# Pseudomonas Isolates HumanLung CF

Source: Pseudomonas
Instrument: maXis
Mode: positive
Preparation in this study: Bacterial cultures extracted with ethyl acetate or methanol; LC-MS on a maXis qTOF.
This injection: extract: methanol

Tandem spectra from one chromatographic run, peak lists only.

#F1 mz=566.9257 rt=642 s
|ProductMz|Intensity|
|-----|-----|
|158.964|840|
|159.966|218|
|226.954|832|
|227.952|187|
|284.127|151|
|294.939|267|
|295.976|127|
|362.927|1000|
|411.107|132|
|430.911|248|
|498.893|248|
|530.516|127|
|564.352|209|
|565.374|226|

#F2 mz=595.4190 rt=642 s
|ProductMz|Intensity|
|-----|-----|
|120.985|575|
|174.114|505|
|175.077|505|
|265.968|494|
|341.370|517|
|371.177|529|
|509.268|505|
|525.295|839|
|550.502|505|
|550.592|598|
|554.997|563|
|592.381|805|
|593.354|1000|
|593.500|781|

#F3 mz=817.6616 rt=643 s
|ProductMz|Intensity|
|-----|-----|
|175.034|107|
|179.010|105|
|198.123|99|
|200.951|105|
|264.138|103|
|265.963|107|
|270.978|103|
|314.208|122|
|352.901|105|
|426.295|112|
|437.197|114|
|751.510|107|
|790.141|103|
|815.511|1000|

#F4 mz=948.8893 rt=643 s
|ProductMz|Intensity|
|-----|-----|
|143.108|104|
|158.970|127|
|197.973|98|
|200.952|162|
|226.949|218|
|270.982|179|
|271.995|118|
|401.932|98|
|430.921|162|
|441.298|1000|
|442.302|204|
|443.318|98|
|530.526|121|
|751.477|102|

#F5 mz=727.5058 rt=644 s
|ProductMz|Intensity|
|-----|-----|
|184.074|727|
|226.957|1000|
|232.122|402|
|237.936|402|
|306.178|487|
|310.281|444|
|350.186|453|
|441.304|402|
|566.885|402|
|593.806|436|
|685.441|675|
|686.786|436|
|704.480|393|
|725.139|487|

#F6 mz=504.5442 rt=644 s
|ProductMz|Intensity|
|-----|-----|
|133.103|414|
|198.908|504|
|203.185|613|
|256.267|1000|
|276.119|441|
|398.005|432|
|437.237|964|
|438.241|639|
|441.295|604|
|467.339|477|
|471.417|423|
|501.343|802|
|501.375|585|
|501.525|432|

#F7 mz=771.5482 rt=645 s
|ProductMz|Intensity|
|-----|-----|
|158.020|167|
|163.151|178|
|195.002|1000|
|226.951|919|
|430.911|446|
|441.297|220|
|498.900|256|
|566.894|273|
|577.510|278|
|578.528|206|
|634.879|270|
|768.485|284|
|769.479|178|
|769.515|345|

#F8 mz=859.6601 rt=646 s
|ProductMz|Intensity|
|-----|-----|
|226.952|24|
|240.900|20|
|270.974|25|
|273.836|23|
|315.156|48|
|362.933|27|
|441.298|1000|
|442.217|21|
|442.301|312|
|443.302|82|
|444.305|22|
|857.562|23|

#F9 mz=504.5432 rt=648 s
|ProductMz|Intensity|
|-----|-----|
|121.101|344|
|166.084|366|
|249.112|389|
|256.262|405|
|289.193|374|
|301.844|382|
|379.828|420|
|395.216|389|
|411.264|382|
|437.236|1000|
|445.401|382|
|485.350|351|
|488.436|351|
|502.396|450|

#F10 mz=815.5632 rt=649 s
|ProductMz|Intensity|
|-----|-----|
|92.999|718|
|117.093|833|
|158.969|910|
|200.953|962|
|217.081|705|
|226.949|1000|
|253.084|718|
|261.883|705|
|354.068|628|
|362.927|641|
|387.243|731|
|408.066|628|
|573.170|820|
|709.659|628|

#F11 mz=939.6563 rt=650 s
|ProductMz|Intensity|
|-----|-----|
|163.120|481|
|173.155|604|
|175.134|491|
|183.117|462|
|226.949|1000|
|265.960|462|
|269.223|528|
|270.976|472|
|294.940|604|
|430.916|736|
|431.924|481|
|441.298|613|
|498.907|576|
|525.394|679|

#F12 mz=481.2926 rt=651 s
|ProductMz|Intensity|
|-----|-----|
|171.004|223|
|207.043|146|
|209.043|143|
|282.112|159|
|283.179|121|
|295.094|176|
|345.895|140|
|414.766|121|
|438.387|124|
|441.297|1000|
|442.305|706|
|443.312|124|
|477.302|132|
|479.164|148|

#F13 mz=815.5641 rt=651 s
|ProductMz|Intensity|
|-----|-----|
|99.082|293|
|101.953|369|
|134.108|325|
|135.001|669|
|187.151|357|
|197.077|1000|
|226.949|510|
|227.952|357|
|228.987|376|
|441.297|395|
|474.966|319|
|492.596|319|
|507.913|293|
|811.568|312|

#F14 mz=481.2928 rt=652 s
|ProductMz|Intensity|
|-----|-----|
|141.123|94|
|142.051|84|
|187.042|84|
|201.050|86|
|214.085|106|
|257.242|100|
|333.225|90|
|360.926|90|
|439.818|88|
|441.296|1000|
|442.300|343|
|442.366|116|
|479.258|126|
|479.286|90|

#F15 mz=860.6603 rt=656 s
|ProductMz|Intensity|
|-----|-----|
|171.088|114|
|226.951|275|
|248.958|124|
|265.968|104|
|296.014|102|
|322.783|122|
|417.151|104|
|441.295|1000|
|442.299|604|
|443.297|116|
|455.313|102|
|587.047|100|
|794.490|133|
|858.565|169|

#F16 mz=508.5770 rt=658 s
|ProductMz|Intensity|
|-----|-----|
|184.139|291|
|251.757|286|
|254.140|296|
|256.264|1000|
|257.264|513|
|284.295|508|
|285.294|460|
|304.972|561|
|383.879|275|
|437.230|333|
|438.238|392|
|441.297|762|
|451.324|275|
|505.512|360|

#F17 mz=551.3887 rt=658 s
|ProductMz|Intensity|
|-----|-----|
|130.154|104|
|232.119|119|
|243.144|121|
|256.256|170|
|265.955|119|
|297.824|110|
|425.486|112|
|481.263|175|
|482.268|156|
|508.545|1000|
|509.549|287|
|510.562|119|
|549.344|106|
|549.421|133|

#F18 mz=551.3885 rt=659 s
|ProductMz|Intensity|
|-----|-----|
|230.104|59|
|239.081|64|
|254.143|57|
|271.152|67|
|287.143|60|
|296.198|57|
|337.151|61|
|481.265|234|
|499.588|60|
|508.546|1000|
|508.777|65|
|509.546|239|
|510.551|72|
|548.286|65|

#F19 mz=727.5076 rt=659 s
|ProductMz|Intensity|
|-----|-----|
|135.007|429|
|147.113|391|
|226.953|579|
|257.091|376|
|300.911|323|
|336.928|331|
|339.310|429|
|358.277|338|
|363.933|421|
|468.849|361|
|639.860|398|
|657.360|1000|
|685.430|827|
|686.439|474|

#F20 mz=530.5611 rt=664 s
|ProductMz|Intensity|
|-----|-----|
|133.103|445|
|158.964|675|
|166.091|479|
|226.949|1000|
|260.112|470|
|274.963|453|
|360.321|402|
|397.085|436|
|465.212|513|
|472.424|461|
|473.471|487|
|527.249|675|
|527.815|427|
|528.830|393|

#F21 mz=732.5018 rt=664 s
|ProductMz|Intensity|
|-----|-----|
|123.113|475|
|158.962|871|
|167.980|943|
|185.987|798|
|199.234|460|
|226.950|842|
|299.191|856|
|362.929|576|
|413.203|871|
|435.180|604|
|478.224|1000|
|496.243|532|
|537.356|432|
|730.479|568|

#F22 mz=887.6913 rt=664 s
|ProductMz|Intensity|
|-----|-----|
|158.963|66|
|198.942|63|
|226.951|76|
|346.828|67|
|455.313|1000|
|456.313|327|
|532.891|74|
|608.920|66|
|687.469|63|
|703.878|63|
|732.452|134|
|816.496|133|
|817.624|61|
|885.692|97|

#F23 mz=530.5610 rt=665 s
|ProductMz|Intensity|
|-----|-----|
|122.093|347|
|158.964|397|
|199.096|364|
|226.953|1000|
|229.122|413|
|243.051|388|
|331.179|446|
|430.912|364|
|439.742|347|
|485.052|438|
|527.161|339|
|527.282|430|
|527.468|380|
|527.542|372|

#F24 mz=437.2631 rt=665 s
|ProductMz|Intensity|
|-----|-----|
|149.020|667|
|149.039|507|
|232.981|739|
|258.238|768|
|287.143|565|
|301.989|594|
|346.143|797|
|358.130|536|
|359.861|594|
|371.242|811|
|435.214|637|
|435.293|695|
|435.336|1000|

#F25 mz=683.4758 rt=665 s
|ProductMz|Intensity|
|-----|-----|
|133.119|87|
|158.966|128|
|226.951|179|
|241.064|94|
|300.977|90|
|311.256|132|
|335.816|87|
|492.892|100|
|510.004|94|
|547.470|1000|
|548.472|102|
|673.910|95|
|679.550|105|
|680.473|90|

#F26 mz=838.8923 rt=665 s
|ProductMz|Intensity|
|-----|-----|
|226.950|1000|
|273.178|107|
|362.922|229|
|380.239|115|
|430.917|208|
|498.910|148|
|566.888|403|
|634.888|211|
|694.833|101|
|702.862|253|
|733.455|107|
|767.465|132|
|771.469|227|
|772.481|119|

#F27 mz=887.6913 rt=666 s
|ProductMz|Intensity|
|-----|-----|
|185.982|80|
|226.952|75|
|257.136|78|
|265.984|89|
|279.904|73|
|347.239|77|
|348.063|75|
|455.313|1000|
|456.312|570|
|457.319|90|
|566.888|121|
|658.020|73|
|732.462|98|
|733.441|75|

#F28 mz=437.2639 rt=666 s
|ProductMz|Intensity|
|-----|-----|
|119.100|362|
|149.018|440|
|165.014|405|
|168.038|362|
|177.115|422|
|226.950|440|
|234.898|371|
|279.162|405|
|320.852|405|
|321.130|371|
|371.156|655|
|406.208|405|
|434.737|560|
|435.225|1000|

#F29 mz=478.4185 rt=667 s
|ProductMz|Intensity|
|-----|-----|
|127.146|377|
|135.004|481|
|141.160|490|
|206.986|396|
|239.143|500|
|265.164|443|
|275.165|406|
|348.248|415|
|423.163|453|
|433.334|745|
|441.299|1000|
|475.311|434|
|475.345|462|
|476.337|415|

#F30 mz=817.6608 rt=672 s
|ProductMz|Intensity|
|-----|-----|
|155.070|66|
|226.950|80|
|270.978|105|
|308.160|65|
|321.144|69|
|362.923|86|
|455.307|160|
|542.925|87|
|611.920|76|
|678.902|69|
|785.682|72|
|786.028|90|
|786.525|68|
|815.512|1000|

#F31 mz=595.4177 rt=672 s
|ProductMz|Intensity|
|-----|-----|
|170.962|378|
|311.288|528|
|362.932|410|
|367.033|504|
|378.894|378|
|391.919|488|
|393.122|433|
|469.250|457|
|485.385|378|
|505.283|394|
|525.288|1000|
|526.292|662|
|539.280|441|
|577.612|402|

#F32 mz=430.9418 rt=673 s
|ProductMz|Intensity|
|-----|-----|
|57.030|71|
|96.095|71|
|127.145|74|
|158.964|234|
|160.178|78|
|226.951|1000|
|259.813|71|
|362.931|78|
|365.109|71|
|415.251|93|
|429.175|73|
|429.235|124|
|429.274|117|
|429.316|275|

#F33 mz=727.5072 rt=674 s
|ProductMz|Intensity|
|-----|-----|
|158.963|726|
|167.984|495|
|217.081|495|
|226.953|1000|
|228.219|505|
|270.985|474|
|505.189|526|
|539.243|505|
|657.385|516|
|663.440|558|
|685.434|831|
|724.763|537|
|725.403|526|
|725.462|852|

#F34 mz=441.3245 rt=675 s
|ProductMz|Intensity|
|-----|-----|
|129.988|701|
|195.072|790|
|199.091|737|
|202.989|649|
|203.131|1000|
|265.842|930|
|287.140|701|
|311.291|684|
|315.158|667|
|320.720|790|
|392.101|737|
|438.240|667|
|438.296|719|
|439.246|1000|

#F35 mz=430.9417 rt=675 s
|ProductMz|Intensity|
|-----|-----|
|129.988|103|
|135.953|76|
|149.023|77|
|158.965|131|
|226.952|1000|
|227.953|131|
|243.076|71|
|294.946|106|
|362.928|141|
|415.266|194|
|417.265|76|
|429.190|141|
|429.241|79|
|429.315|227|

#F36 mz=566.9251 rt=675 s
|ProductMz|Intensity|
|-----|-----|
|124.088|161|
|151.127|151|
|159.002|142|
|162.045|148|
|185.039|142|
|226.951|1000|
|294.936|479|
|362.924|712|
|430.714|148|
|430.912|706|
|498.878|155|
|565.214|179|
|565.326|176|
|565.375|188|

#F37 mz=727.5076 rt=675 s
|ProductMz|Intensity|
|-----|-----|
|226.958|513|
|257.727|522|
|265.962|496|
|362.951|513|
|501.294|402|
|641.360|419|
|642.360|556|
|657.382|607|
|685.438|983|
|686.435|1000|
|691.921|470|
|706.811|487|
|725.424|530|
|725.500|650|

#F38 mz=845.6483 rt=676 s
|ProductMz|Intensity|
|-----|-----|
|135.024|377|
|137.934|377|
|226.952|1000|
|240.021|418|
|243.945|394|
|263.247|410|
|273.102|435|
|371.311|566|
|379.929|410|
|413.259|410|
|465.032|394|
|576.926|467|
|843.514|459|
|843.776|385|

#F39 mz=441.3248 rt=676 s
|ProductMz|Intensity|
|-----|-----|
|141.052|232|
|149.130|204|
|210.149|243|
|218.115|370|
|232.975|226|
|291.227|221|
|301.782|282|
|304.994|215|
|311.298|271|
|315.097|215|
|324.060|254|
|353.129|226|
|438.235|437|
|439.238|1000|

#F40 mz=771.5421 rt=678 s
|ProductMz|Intensity|
|-----|-----|
|158.963|348|
|195.001|461|
|226.950|1000|
|260.162|256|
|362.926|256|
|364.864|169|
|430.915|938|
|463.887|163|
|498.901|211|
|566.885|200|
|634.880|264|
|748.300|180|
|767.551|194|
|769.493|286|

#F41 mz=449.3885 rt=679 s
|ProductMz|Intensity|
|-----|-----|
|56.913|436|
|131.113|444|
|149.018|402|
|158.968|436|
|243.944|1000|
|276.158|410|
|303.991|410|
|381.301|590|
|382.247|402|
|382.310|410|
|447.126|453|
|447.185|496|
|447.219|573|
|447.269|701|

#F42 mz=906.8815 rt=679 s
|ProductMz|Intensity|
|-----|-----|
|226.952|1000|
|227.956|124|
|270.976|365|
|362.921|126|
|430.911|177|
|431.916|135|
|470.333|160|
|566.879|126|
|634.882|293|
|770.852|122|
|902.717|167|
|903.564|235|
|904.569|224|
|904.742|182|

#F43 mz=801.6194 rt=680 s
|ProductMz|Intensity|
|-----|-----|
|158.966|573|
|195.011|455|
|226.948|1000|
|265.959|518|
|309.136|473|
|441.304|709|
|463.866|582|
|470.346|473|
|498.902|600|
|524.870|482|
|532.919|545|
|583.312|509|
|733.451|591|
|799.477|700|

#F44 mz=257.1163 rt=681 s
|ProductMz|Intensity|
|-----|-----|
|108.889|677|
|117.145|661|
|123.115|887|
|146.111|758|
|159.831|661|
|161.129|790|
|180.902|742|
|182.227|694|
|185.109|790|
|187.066|1000|
|246.306|952|
|253.765|855|
|255.095|677|
|255.126|742|

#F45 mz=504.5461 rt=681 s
|ProductMz|Intensity|
|-----|-----|
|135.003|357|
|142.055|199|
|180.135|188|
|185.074|199|
|188.104|245|
|256.261|914|
|282.947|188|
|284.299|278|
|311.698|196|
|419.066|184|
|429.339|211|
|437.232|1000|
|449.258|192|
|459.217|271|

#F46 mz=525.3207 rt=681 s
|ProductMz|Intensity|
|-----|-----|
|219.220|448|
|238.156|440|
|255.931|491|
|257.008|422|
|264.947|405|
|455.316|1000|
|456.314|440|
|490.813|500|
|518.335|457|
|522.560|526|
|522.600|871|
|523.257|457|
|523.364|465|
|523.589|578|

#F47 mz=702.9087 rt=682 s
|ProductMz|Intensity|
|-----|-----|
|158.963|265|
|226.953|1000|
|265.974|107|
|271.073|146|
|317.117|111|
|362.923|300|
|430.912|751|
|431.919|128|
|498.900|130|
|566.887|178|
|569.312|113|
|669.474|174|
|699.597|154|
|701.395|261|

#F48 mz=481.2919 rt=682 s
|ProductMz|Intensity|
|-----|-----|
|256.052|189|
|275.157|198|
|300.118|167|
|335.265|189|
|349.032|181|
|349.180|181|
|383.699|216|
|403.185|238|
|410.170|172|
|441.300|1000|
|442.313|348|
|445.828|282|
|479.260|238|
|479.777|181|

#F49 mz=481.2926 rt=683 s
|ProductMz|Intensity|
|-----|-----|
|103.040|595|
|223.129|406|
|278.113|396|
|311.067|387|
|357.107|396|
|432.306|406|
|433.328|529|
|440.013|425|
|441.298|1000|
|442.302|811|
|458.973|425|
|478.297|481|
|479.090|434|
|479.364|434|

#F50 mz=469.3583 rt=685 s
|ProductMz|Intensity|
|-----|-----|
|129.985|353|
|182.058|126|
|200.950|220|
|226.951|220|
|265.963|553|
|268.962|119|
|315.161|128|
|334.971|128|
|383.174|140|
|427.290|131|
|467.101|1000|
|467.206|126|
|467.252|167|
|467.406|165|

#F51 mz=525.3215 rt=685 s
|ProductMz|Intensity|
|-----|-----|
|128.155|366|
|222.904|433|
|284.290|358|
|391.908|381|
|455.315|351|
|458.943|351|
|494.785|463|
|518.999|358|
|522.311|597|
|522.362|373|
|522.600|1000|
|523.270|851|
|523.452|373|
|523.597|530|

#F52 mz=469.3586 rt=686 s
|ProductMz|Intensity|
|-----|-----|
|129.987|462|
|141.126|316|
|226.949|430|
|251.145|323|
|265.964|417|
|265.992|304|
|309.193|316|
|317.157|335|
|332.706|335|
|386.977|297|
|403.191|576|
|427.365|335|
|467.103|1000|
|467.241|304|

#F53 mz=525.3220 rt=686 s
|ProductMz|Intensity|
|-----|-----|
|91.055|551|
|139.068|596|
|165.014|607|
|184.886|506|
|216.935|506|
|268.304|506|
|284.292|607|
|320.865|888|
|327.213|539|
|393.218|517|
|411.733|539|
|522.596|798|
|523.466|551|
|523.598|1000|

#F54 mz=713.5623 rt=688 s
|ProductMz|Intensity|
|-----|-----|
|129.988|335|
|195.005|283|
|211.079|283|
|270.976|428|
|401.953|301|
|507.362|295|
|573.509|301|
|576.921|399|
|581.935|312|
|648.404|283|
|683.111|318|
|710.470|485|
|711.435|1000|
|711.584|283|

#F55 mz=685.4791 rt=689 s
|ProductMz|Intensity|
|-----|-----|
|122.100|70|
|213.026|60|
|226.952|80|
|242.999|64|
|243.120|100|
|271.077|65|
|303.152|62|
|412.993|66|
|464.917|61|
|473.368|64|
|514.806|70|
|547.473|201|
|682.409|83|
|683.434|1000|

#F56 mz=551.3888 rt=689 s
|ProductMz|Intensity|
|-----|-----|
|173.084|86|
|226.954|80|
|248.074|84|
|285.296|89|
|362.932|86|
|421.311|94|
|444.784|103|
|481.263|283|
|483.280|87|
|486.943|86|
|493.061|87|
|505.280|80|
|508.544|1000|
|509.550|381|

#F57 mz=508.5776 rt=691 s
|ProductMz|Intensity|
|-----|-----|
|226.951|175|
|256.263|626|
|257.267|379|
|284.296|1000|
|285.300|235|
|438.239|188|
|441.298|284|
|442.301|147|
|444.910|149|
|469.328|353|
|472.368|152|
|505.519|667|
|506.361|149|
|506.517|353|

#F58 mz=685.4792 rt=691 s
|ProductMz|Intensity|
|-----|-----|
|158.970|98|
|180.184|77|
|226.950|104|
|257.165|80|
|413.251|76|
|422.222|96|
|458.300|82|
|496.251|87|
|525.313|76|
|547.465|115|
|620.414|126|
|664.467|82|
|675.865|76|
|683.432|1000|

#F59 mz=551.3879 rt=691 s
|ProductMz|Intensity|
|-----|-----|
|202.083|48|
|256.259|43|
|284.292|44|
|313.186|47|
|390.032|45|
|404.249|47|
|481.270|77|
|508.546|1000|
|509.443|46|
|509.546|278|
|509.668|43|
|549.369|46|
|549.505|48|
|549.610|46|

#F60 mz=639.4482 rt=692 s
|ProductMz|Intensity|
|-----|-----|
|107.072|562|
|136.122|618|
|226.954|1000|
|312.304|506|
|409.152|517|
|418.233|629|
|430.913|629|
|503.997|506|
|513.254|551|
|573.389|506|
|602.413|517|
|626.768|517|
|637.503|708|
|637.570|966|

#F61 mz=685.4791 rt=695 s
|ProductMz|Intensity|
|-----|-----|
|165.021|79|
|197.086|72|
|229.140|72|
|404.113|69|
|430.920|86|
|513.253|66|
|547.468|228|
|609.445|66|
|614.350|96|
|638.195|75|
|681.425|70|
|681.669|102|
|683.366|90|
|683.434|1000|

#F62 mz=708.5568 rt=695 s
|ProductMz|Intensity|
|-----|-----|
|297.092|88|
|383.133|79|
|439.199|232|
|441.209|88|
|495.266|1000|
|496.270|244|
|497.272|141|
|551.328|436|
|552.332|168|
|607.386|147|
|608.382|109|
|663.452|493|
|664.454|334|
|706.491|93|

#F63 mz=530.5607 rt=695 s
|ProductMz|Intensity|
|-----|-----|
|120.992|449|
|179.181|339|
|189.899|315|
|226.950|1000|
|257.069|323|
|270.975|315|
|304.136|339|
|393.205|354|
|462.008|331|
|463.304|331|
|527.285|693|
|528.391|346|
|528.647|323|
|528.972|339|

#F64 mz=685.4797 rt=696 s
|ProductMz|Intensity|
|-----|-----|
|48.988|61|
|158.962|53|
|200.951|55|
|226.952|125|
|267.180|55|
|439.104|52|
|469.934|61|
|498.903|76|
|525.569|53|
|547.094|62|
|547.476|108|
|667.465|54|
|669.456|66|
|683.434|1000|

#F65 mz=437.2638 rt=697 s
|ProductMz|Intensity|
|-----|-----|
|124.937|692|
|158.970|723|
|162.995|708|
|177.157|677|
|198.048|661|
|228.950|739|
|232.143|569|
|234.048|800|
|265.962|692|
|391.239|846|
|435.177|708|
|435.229|1000|
|435.401|646|
|435.476|739|

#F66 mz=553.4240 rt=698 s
|ProductMz|Intensity|
|-----|-----|
|135.003|92|
|155.066|115|
|313.180|250|
|352.902|94|
|482.277|183|
|483.259|113|
|508.543|885|
|509.551|305|
|510.552|124|
|549.569|103|
|550.632|163|
|551.356|1000|
|551.593|115|
|551.632|221|

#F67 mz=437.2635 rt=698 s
|ProductMz|Intensity|
|-----|-----|
|208.934|661|
|228.953|839|
|230.063|903|
|245.115|710|
|265.964|952|
|277.112|935|
|311.190|661|
|333.152|919|
|392.129|710|
|395.259|693|
|407.010|677|
|408.477|903|
|435.231|1000|
|435.333|807|

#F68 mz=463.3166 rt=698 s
|ProductMz|Intensity|
|-----|-----|
|90.979|436|
|149.023|308|
|166.092|399|
|189.094|414|
|221.081|361|
|226.948|481|
|330.680|331|
|393.205|1000|
|393.825|301|
|415.264|308|
|419.317|587|
|460.466|331|
|461.155|323|
|461.222|338|

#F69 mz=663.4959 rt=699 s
|ProductMz|Intensity|
|-----|-----|
|265.957|114|
|383.139|182|
|439.204|458|
|440.207|217|
|495.267|1000|
|496.272|356|
|497.266|101|
|525.284|90|
|532.970|74|
|551.327|227|
|607.393|170|
|608.403|89|
|661.378|86|
|661.537|107|

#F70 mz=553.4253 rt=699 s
|ProductMz|Intensity|
|-----|-----|
|111.042|107|
|158.970|103|
|215.087|101|
|313.181|319|
|314.180|133|
|470.320|113|
|485.350|109|
|508.544|1000|
|509.550|455|
|510.545|154|
|527.459|119|
|550.618|206|
|551.354|872|
|551.627|220|

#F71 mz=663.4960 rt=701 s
|ProductMz|Intensity|
|-----|-----|
|226.950|103|
|247.834|88|
|275.240|72|
|362.926|91|
|383.142|224|
|384.141|78|
|439.202|576|
|440.205|123|
|495.265|1000|
|496.268|358|
|497.269|93|
|551.330|178|
|607.389|373|
|608.391|110|

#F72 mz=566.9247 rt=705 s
|ProductMz|Intensity|
|-----|-----|
|158.964|653|
|176.042|140|
|215.213|142|
|226.952|1000|
|257.101|136|
|294.938|163|
|300.995|157|
|310.138|136|
|362.926|623|
|363.934|181|
|430.912|665|
|473.155|145|
|546.016|163|
|565.359|229|

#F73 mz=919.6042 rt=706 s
|ProductMz|Intensity|
|-----|-----|
|153.070|37|
|252.180|37|
|257.100|1000|
|258.104|156|
|259.083|85|
|259.116|110|
|259.149|37|
|260.171|72|
|261.130|198|
|261.175|57|
|262.129|70|
|310.001|38|
|685.439|85|
|853.722|40|

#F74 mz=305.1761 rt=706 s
|ProductMz|Intensity|
|-----|-----|
|111.988|233|
|122.080|307|
|125.168|278|
|129.988|233|
|169.965|341|
|199.097|250|
|219.268|278|
|235.176|233|
|266.099|301|
|273.135|307|
|288.710|278|
|300.005|233|
|303.107|409|
|303.139|1000|

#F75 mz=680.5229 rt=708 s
|ProductMz|Intensity|
|-----|-----|
|383.143|57|
|439.203|320|
|440.207|57|
|495.266|717|
|496.270|235|
|497.271|50|
|551.327|324|
|552.333|99|
|553.334|40|
|607.389|98|
|663.453|1000|
|664.457|504|
|665.461|159|
|678.471|53|

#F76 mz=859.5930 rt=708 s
|ProductMz|Intensity|
|-----|-----|
|184.104|267|
|194.171|257|
|201.070|1000|
|201.106|932|
|221.128|238|
|315.281|257|
|354.907|282|
|379.925|252|
|381.066|243|
|685.431|865|
|686.438|510|
|727.481|311|
|791.506|243|
|793.230|243|

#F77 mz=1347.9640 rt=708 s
|ProductMz|Intensity|
|-----|-----|
|160.073|93|
|270.982|93|
|362.934|121|
|430.912|105|
|499.896|89|
|541.172|89|
|685.435|1000|
|686.436|438|
|687.430|146|
|687.577|89|
|695.571|117|
|923.800|86|
|957.438|89|
|982.802|95|

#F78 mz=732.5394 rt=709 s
|ProductMz|Intensity|
|-----|-----|
|495.266|134|
|496.274|70|
|551.326|86|
|552.330|64|
|607.393|80|
|663.451|334|
|664.457|116|
|665.467|52|
|686.441|122|
|687.440|1000|
|688.446|244|
|689.450|57|
|690.443|50|
|728.464|119|

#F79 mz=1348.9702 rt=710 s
|ProductMz|Intensity|
|-----|-----|
|129.924|65|
|226.948|95|
|542.868|62|
|608.401|62|
|629.745|75|
|631.939|69|
|684.582|64|
|685.433|1000|
|686.441|560|
|687.446|198|
|687.714|92|
|782.603|68|
|812.351|72|
|1021.770|62|

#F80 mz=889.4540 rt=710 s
|ProductMz|Intensity|
|-----|-----|
|56.064|128|
|127.921|105|
|158.962|290|
|159.972|101|
|225.096|103|
|226.951|1000|
|227.089|454|
|227.151|245|
|229.142|284|
|231.086|426|
|233.082|112|
|685.436|101|
|819.569|99|
|887.676|110|

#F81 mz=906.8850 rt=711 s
|ProductMz|Intensity|
|-----|-----|
|158.972|139|
|226.953|300|
|241.175|142|
|243.085|194|
|245.100|1000|
|245.169|137|
|246.096|161|
|362.928|177|
|430.911|141|
|498.899|181|
|634.868|149|
|903.562|271|
|903.733|234|
|904.569|188|

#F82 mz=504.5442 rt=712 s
|ProductMz|Intensity|
|-----|-----|
|155.068|222|
|231.099|251|
|232.984|222|
|304.144|286|
|334.137|227|
|353.219|379|
|410.433|266|
|437.233|1000|
|438.235|236|
|457.271|330|
|459.210|251|
|480.044|246|
|501.335|448|
|501.377|227|

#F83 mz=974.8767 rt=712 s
|ProductMz|Intensity|
|-----|-----|
|226.952|186|
|294.939|130|
|309.130|335|
|311.149|143|
|311.180|140|
|313.206|424|
|315.104|1000|
|315.228|447|
|316.105|228|
|317.107|174|
|362.926|172|
|430.913|171|
|685.434|127|
|770.848|135|

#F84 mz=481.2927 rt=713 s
|ProductMz|Intensity|
|-----|-----|
|135.001|444|
|199.093|511|
|210.111|511|
|286.782|467|
|380.184|489|
|408.138|689|
|414.315|433|
|441.186|633|
|441.299|533|
|442.834|533|
|446.265|555|
|478.257|422|
|479.270|1000|
|479.381|500|

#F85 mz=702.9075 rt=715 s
|ProductMz|Intensity|
|-----|-----|
|158.964|257|
|226.952|369|
|327.076|78|
|362.927|179|
|363.175|84|
|430.915|245|
|439.202|277|
|495.265|1000|
|498.904|117|
|551.328|554|
|607.388|105|
|663.455|590|
|685.435|84|
|701.407|625|

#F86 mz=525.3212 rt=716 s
|ProductMz|Intensity|
|-----|-----|
|149.029|809|
|226.951|1000|
|232.144|897|
|256.965|691|
|304.975|647|
|325.054|750|
|351.152|823|
|391.874|632|
|455.311|691|
|518.326|882|
|522.360|956|
|522.603|662|
|523.443|765|
|523.573|765|

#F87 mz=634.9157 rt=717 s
|ProductMz|Intensity|
|-----|-----|
|92.891|240|
|134.005|203|
|134.094|231|
|158.964|442|
|226.951|1000|
|286.962|198|
|307.848|215|
|362.927|851|
|393.053|203|
|399.397|219|
|430.915|616|
|609.414|302|
|610.087|248|
|630.687|231|

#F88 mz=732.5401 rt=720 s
|ProductMz|Intensity|
|-----|-----|
|439.199|80|
|440.206|70|
|495.270|272|
|496.272|92|
|551.328|155|
|552.337|80|
|660.361|55|
|663.457|338|
|664.454|125|
|686.445|112|
|687.443|1000|
|688.445|424|
|689.451|154|
|728.456|83|

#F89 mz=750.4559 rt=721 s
|ProductMz|Intensity|
|-----|-----|
|226.955|61|
|495.263|97|
|551.329|82|
|663.450|133|
|685.435|1000|
|685.802|57|
|686.436|352|
|687.439|98|
|693.355|69|
|709.380|847|
|710.383|344|
|711.381|496|
|712.381|151|
|713.385|58|

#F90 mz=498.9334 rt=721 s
|ProductMz|Intensity|
|-----|-----|
|158.964|110|
|226.951|1000|
|227.954|104|
|283.183|69|
|298.023|75|
|327.209|76|
|362.930|192|
|364.933|75|
|445.716|69|
|456.319|76|
|496.344|69|
|497.233|79|
|497.276|75|
|497.324|174|

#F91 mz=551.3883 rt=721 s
|ProductMz|Intensity|
|-----|-----|
|150.941|528|
|199.093|1000|
|209.055|584|
|239.941|517|
|287.144|528|
|311.290|483|
|467.241|483|
|481.261|809|
|489.449|494|
|504.261|528|
|508.617|494|
|530.539|573|
|549.334|618|
|549.746|551|
